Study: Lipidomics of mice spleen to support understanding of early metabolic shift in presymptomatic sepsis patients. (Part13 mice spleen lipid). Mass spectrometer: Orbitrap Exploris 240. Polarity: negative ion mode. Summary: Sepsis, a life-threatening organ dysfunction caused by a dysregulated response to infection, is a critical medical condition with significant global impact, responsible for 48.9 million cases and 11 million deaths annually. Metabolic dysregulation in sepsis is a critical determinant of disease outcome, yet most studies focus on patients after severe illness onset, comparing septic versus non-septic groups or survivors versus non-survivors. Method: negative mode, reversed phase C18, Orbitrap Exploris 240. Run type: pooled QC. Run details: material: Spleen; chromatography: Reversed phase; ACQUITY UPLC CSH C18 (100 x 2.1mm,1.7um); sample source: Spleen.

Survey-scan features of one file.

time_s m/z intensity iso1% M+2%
95 371.066 1.3e6 29 16
95 653.086 9.9e5 - -
95 667.952 4.4e5 38 19
95 617.934 4.2e5 49 97
95 585.099 3.5e5 - -
95 602.088 2.8e5 48 34
95 586.098 2.4e5 53 -
95 673.987 1.1e6 55 70
95 684.015 4.6e5 47 34
97 436.283 9.8e5 23 5
100 681.096 9.9e5 54 41
100 700.021 6.2e5 61 76
100 710.050 3.0e5 58 -
101 655.976 7.5e5 64 69
101 666.005 3.0e5 53 34
101 691.953 1.4e6 48 91
101 521.082 8.7e5 45 30
101 701.982 7.5e5 48 67
101 683.921 5.1e5 41 53
101 695.948 4.6e5 36 24
102 681.924 4.0e5 47 -
102 462.299 5.3e5 26 -
103 637.053 1.9e6 44 36
103 547.092 8.3e5 35 22
103 645.948 5.9e5 53 89
103 431.123 5.5e5 34 18
103 555.988 3.1e5 38 82
103 566.017 2.5e5 43 63
104 533.040 8.9e5 38 21
104 207.837 2.7e5 - -
104 205.840 2.6e5 - -
106 636.031 9.6e5 - -
106 589.976 4.6e5 34 12
107 596.010 2.6e6 47 58
107 579.083 1.6e6 - -
107 606.038 1.2e6 46 27
108 491.998 1.5e6 33 49
108 502.027 1.1e6 35 19
109 481.969 9.1e5 31 80
109 445.079 8.3e5 24 -
109 440.027 4.5e5 41 19
109 541.981 2.9e5 45 61
109 523.056 2.7e5 35 24
110 626.002 2.2e6 53 67
110 447.063 1.9e6 35 23
110 371.066 9.5e5 35 16
110 655.060 8.6e5 55 34
110 357.014 7.9e5 23 15
110 563.069 5.1e5 37 30
110 573.091 5.1e5 51 54
110 449.043 4.8e5 35 24
110 673.985 3.8e5 44 68
110 637.027 3.6e5 64 30
110 665.956 3.2e5 48 39
110 521.082 2.8e5 53 31
110 661.979 6.8e5 46 65
110 653.081 4.2e5 51 -
110 651.108 4.0e5 55 -
110 702.020 2.8e5 57 43
110 600.109 2.6e5 38 17
111 710.050 2.5e5 - -
111 672.008 2.4e5 45 -
112 727.101 2.6e5 54 43
113 655.976 2.1e6 48 67
113 645.948 1.0e6 50 91
113 666.005 7.7e5 50 40
113 649.943 3.0e5 39 24
114 210.950 8.3e5 - -
114 219.845 5.3e5 - -
115 341.049 3.0e5 - -
115 683.072 2.7e5 51 39
116 256.955 7.0e5 - -
116 221.842 3.4e5 - -
116 493.242 2.9e5 - -
116 221.025 2.9e5 - -
116 299.002 2.6e5 - -
116 206.973 2.6e6 5 -
120 697.973 7.4e5 55 57
120 675.025 6.9e5 - -
120 722.008 6.1e5 - -
120 683.004 5.9e5 58 69
120 1130.183 5.6e5 - -
120 665.993 4.1e5 - -
120 367.185 3.2e5 - -
120 570.846 2.5e5 - -
120 561.131 2.3e6 51 36
120 507.121 1.4e6 40 -
120 719.091 5.7e5 61 56
120 448.064 5.2e5 - -
120 560.135 5.0e5 - -
120 623.109 4.7e5 55 -
120 1122.192 3.7e5 - -
120 1126.265 3.7e5 56 -
120 626.105 3.6e5 - -
120 434.872 3.5e5 - -
120 616.119 3.4e5 - -
120 625.030 2.6e5 - -
120 594.377 2.5e5 - -
121 607.137 2.2e6 53 39
121 655.101 1.6e6 38 -
121 203.087 1.3e6 - -
121 299.043 1.1e6 - -
121 695.110 7.9e5 48 -
121 431.032 7.6e5 44 -
121 635.059 7.1e5 - -
121 575.108 6.6e5 - -
121 521.082 5.8e5 49 -
121 695.976 5.6e5 - -
121 201.071 5.3e5 - -
121 681.023 5.2e5 - -
121 203.074 5.0e5 - -
121 697.019 4.6e5 59 -
121 317.072 4.5e5 - -
121 679.024 4.4e5 - -
121 696.978 4.4e5 - -
121 315.057 3.8e5 - -
121 615.118 3.8e5 - -
121 677.024 3.2e5 - -
121 748.044 2.8e5 - -
122 298.046 2.1e6 - -
122 682.056 1.4e6 33 -
122 285.065 1.0e6 - -
122 701.086 1.0e6 - -
122 359.084 9.5e5 22 -
122 720.011 9.2e5 - -
122 664.060 9.1e5 65 53
122 664.995 8.1e5 - -
122 702.086 8.0e5 - -
122 447.063 7.3e5 - -
122 636.060 5.1e5 - -
122 618.058 4.9e5 - -
122 606.140 4.4e5 - -
122 680.024 4.0e5 - -
122 243.053 3.5e5 - -
122 1125.260 2.8e5 - -
122 704.085 2.6e5 - -
122 449.061 2.6e5 - -
122 681.058 1.9e6 - -
122 730.039 5.9e5 64 31
122 678.025 4.8e5 - -
122 357.014 3.5e5 - -
122 709.018 3.5e5 - -
122 723.008 3.4e5 - -
122 693.034 2.9e5 - -
122 1123.193 2.8e5 - -
122 678.061 2.7e5 - -
122 282.995 2.5e5 - -
123 673.026 1.9e6 - -
123 327.233 8.3e5 - -
123 625.105 6.5e5 - -
123 676.025 2.6e5 - -
123 889.369 6.7e5 - -
123 721.011 4.6e5 - -
123 693.135 3.7e5 - -
123 873.397 3.6e5 - -
123 695.021 3.2e5 - -
124 727.104 1.0e6 55 42
124 890.370 6.7e5 44 -
124 649.089 6.0e5 - -
124 703.084 5.7e5 - -
124 596.102 4.2e5 - -
124 667.116 4.0e5 - -
124 451.022 3.9e5 - -
124 433.012 3.5e5 - -
125 701.999 7.0e5 51 82
125 668.032 4.1e5 - -
125 712.028 4.0e5 - -
125 713.030 2.9e5 72 -
125 1205.165 2.8e5 - -
125 676.107 2.7e5 - -
125 674.024 1.1e6 - -
125 683.078 8.7e5 68 54
126 663.995 1.9e6 - -
126 658.004 3.3e5 - -
127 637.052 7.3e5 51 30
127 577.084 1.6e6 45 24
127 596.010 6.3e5 52 64
127 585.981 4.3e5 - -
127 587.978 3.2e5 - -
128 256.955 5.0e5 - -
128 711.072 3.7e5 46 30
128 606.038 3.0e5 - -
129 490.111 2.0e6 21 91
129 494.105 6.4e5 - -
129 497.092 4.2e5 52 74
129 785.092 4.0e5 58 -
129 493.242 3.7e5 24 -
129 557.060 2.7e5 - -
129 513.117 2.4e5 - -
129 671.099 2.6e6 64 50
129 523.061 2.2e6 49 33
130 357.013 6.0e5 28 19
130 505.051 4.1e5 50 18
130 873.397 3.2e5 74 69
131 311.169 1.2e6 20 -
131 339.199 6.9e5 20 -
131 417.244 5.7e5 - -
131 297.153 5.5e5 27 -
131 288.936 3.7e5 24 -
131 495.221 3.4e5 - -
131 731.065 3.4e5 68 74
131 604.150 3.0e5 - -
131 304.914 1.6e6 - -
131 325.184 1.1e6 25 -
131 421.226 7.8e5 - -
131 752.510 4.2e5 47 -
131 265.148 3.7e5 - -
131 225.008 3.5e5 - -
131 474.192 3.4e5 43 -
131 277.184 3.2e5 - -
131 683.504 3.1e5 - -
131 735.520 3.0e5 57 -
131 291.200 2.7e5 - -
132 431.032 8.1e5 41 -
132 429.195 4.5e5 26 -
132 429.266 2.8e5 - -
132 672.137 2.7e5 - -
133 373.045 1.6e6 29 19
133 803.397 3.2e5 57 91
133 464.163 6.4e5 25 36
133 449.043 5.5e5 43 36
133 221.025 3.6e5 - -
133 581.049 3.4e5 - -
133 502.859 2.7e5 - -
134 859.346 9.1e5 63 33
134 303.233 6.1e5 - -
134 203.074 4.1e5 - -
134 458.128 3.3e5 - -
134 1025.161 3.0e5 - -
135 1043.172 2.2e6 92 93
135 584.078 2.2e6 48 26
135 490.111 1.8e6 20 97
135 954.123 1.2e6 90 45
135 717.104 1.1e6 54 54
135 953.122 1.1e6 - -
135 300.026 9.9e5 - -
135 561.055 9.9e5 37 -
135 494.105 6.6e5 - -
135 301.023 6.4e5 28 -
135 681.058 4.5e5 - -
135 1027.161 3.1e5 - -
135 372.901 2.7e5 - -
135 655.976 2.3e6 46 50
135 666.005 1.2e6 39 37
135 655.064 7.6e5 43 -
135 653.106 5.6e5 - -
135 680.057 5.5e5 - -
135 1193.189 4.3e5 106 -
135 609.057 2.7e5 - -
136 645.947 9.7e5 50 106
136 623.090 7.7e5 42 31
136 591.119 6.3e5 32 34
136 711.073 4.9e5 58 28
136 649.943 3.4e5 47 -
137 785.092 2.4e6 60 -
137 707.076 1.8e6 62 83
137 734.095 1.6e6 51 48
137 670.030 7.9e5 59 -
137 816.022 7.2e5 59 44
137 657.051 2.5e5 63 -
137 805.993 1.9e6 60 77
137 683.060 1.3e6 50 40
137 660.001 6.5e5 46 -
137 681.096 5.0e5 52 32
137 600.109 4.6e5 57 37
137 799.959 4.1e5 - -
137 219.845 2.9e5 - -
137 759.074 2.5e5 71 68
138 672.005 2.0e6 52 67
138 661.975 1.3e6 58 94
138 682.034 8.6e5 - -
138 795.964 8.1e5 66 105
138 573.090 7.6e5 - -
138 210.950 6.7e5 - -
138 665.973 5.4e5 46 -
138 575.086 5.4e5 39 -
138 256.955 4.2e5 - -
138 691.952 4.1e5 - -
138 700.021 3.3e5 51 -
138 693.949 3.2e5 61 -
138 1129.151 2.8e5 - -
138 683.921 2.5e5 - -
139 493.069 2.6e5 45 -
140 537.114 8.7e5 45 -
140 599.008 1.7e6 - -
140 928.236 1.3e6 - -
141 501.087 2.1e6 39 -
141 549.090 1.9e6 39 61
141 203.074 1.9e6 - -
141 947.196 1.8e6 87 83
141 533.117 1.2e6 - -
141 201.071 1.1e6 - -
141 610.986 9.8e5 - -
141 1014.124 9.0e5 - -
141 645.073 7.6e5 - -
142 524.111 1.8e6 43 29
142 544.038 1.5e6 52 -
142 551.147 1.2e6 - -
142 608.986 1.0e6 - -
142 513.115 8.6e5 - -
142 534.119 8.0e5 - -
142 561.039 6.8e5 - -
142 227.494 6.3e5 - -
142 606.038 2.4e6 57 -
142 627.067 8.8e5 - -
142 600.005 8.7e5 - -
144 811.319 1.2e6 - -
144 594.013 6.0e5 - -
145 568.089 1.2e6 - -
145 805.993 9.4e5 61 86
145 569.085 9.0e5 - -
145 1023.157 6.6e5 98 -
145 1133.222 6.1e5 - -
145 1016.123 4.8e5 - -
145 731.067 3.6e5 - -
146 785.092 2.1e6 49 -
146 707.076 1.6e6 57 86
146 795.964 1.4e6 72 -
146 373.045 1.3e6 26 24
146 1013.127 5.1e5 - -
146 995.201 3.0e5 - -
146 775.042 2.4e5 - -
146 787.064 2.2e6 60 53
146 797.961 1.8e6 52 43
146 445.084 1.6e6 36 34
146 595.095 1.3e6 39 39
146 734.095 7.5e5 - -
146 571.111 5.2e5 - -
146 736.093 4.1e5 - -
146 1087.146 3.4e5 104 77
146 572.111 3.2e5 - -
146 1059.134 3.1e5 - -
146 712.072 3.0e5 - -
147 631.986 2.3e6 50 85
147 670.028 2.2e6 57 70
147 642.015 1.6e6 46 65
147 621.957 8.5e5 42 98
147 652.046 8.3e5 37 -
147 635.981 7.8e5 35 -
147 637.143 3.1e5 - -
147 599.059 2.7e5 - -
147 415.092 2.7e5 - -
148 659.999 1.5e6 59 90
148 680.057 8.7e5 63 44
148 663.995 7.1e5 31 -
151 547.092 1.1e6 37 -
151 210.950 6.9e5 - -
151 566.017 3.8e5 34 47
151 555.988 2.6e5 43 92
153 681.096 4.4e5 58 47
154 711.072 6.4e5 56 43
154 729.995 4.4e5 54 74
154 700.021 4.2e5 51 72
154 710.049 2.6e5 - -
154 721.964 2.6e5 51 50
154 755.115 2.9e5 - -
156 615.955 1.1e6 44 90
156 625.984 1.1e6 44 59
156 636.013 3.5e5 52 31
156 579.061 3.3e5 - -
156 619.950 3.2e5 36 22
156 607.923 2.6e5 28 38
157 256.955 6.1e5 - -
158 206.973 2.0e6 - -
158 493.242 2.6e5 - -
158 547.092 8.7e5 38 26
158 566.017 2.7e5 48 58
160 671.029 7.5e5 - -
161 785.093 5.7e5 62 -
162 671.099 1.8e6 65 49
162 787.067 4.9e5 68 59
162 795.964 3.6e5 63 98
162 833.073 3.6e5 55 56
162 805.993 3.3e5 77 74
163 465.304 8.0e5 30 -
165 207.837 2.8e5 - -
166 205.840 3.1e5 - -
167 757.074 2.9e5 61 51
168 547.092 4.1e5 41 -
168 660.000 1.4e6 53 96
168 663.995 5.3e5 39 18
168 419.180 2.8e5 17 -
169 680.057 1.1e6 54 37
169 445.085 3.9e5 34 19
170 219.845 5.6e5 - -
171 221.842 3.7e5 - -
171 341.049 2.6e5 - -
174 771.992 8.0e5 - -
174 757.027 5.7e5 55 70
175 739.013 9.1e5 46 -
175 738.081 7.8e5 - -
175 769.995 6.8e5 - -
175 317.071 2.0e6 - -
175 203.074 8.1e5 - -
175 1278.222 7.2e5 - -
175 773.990 6.1e5 - -
175 771.037 5.2e5 - -
175 751.043 4.6e5 - -
175 777.104 4.3e5 - -
175 288.936 3.9e5 - -
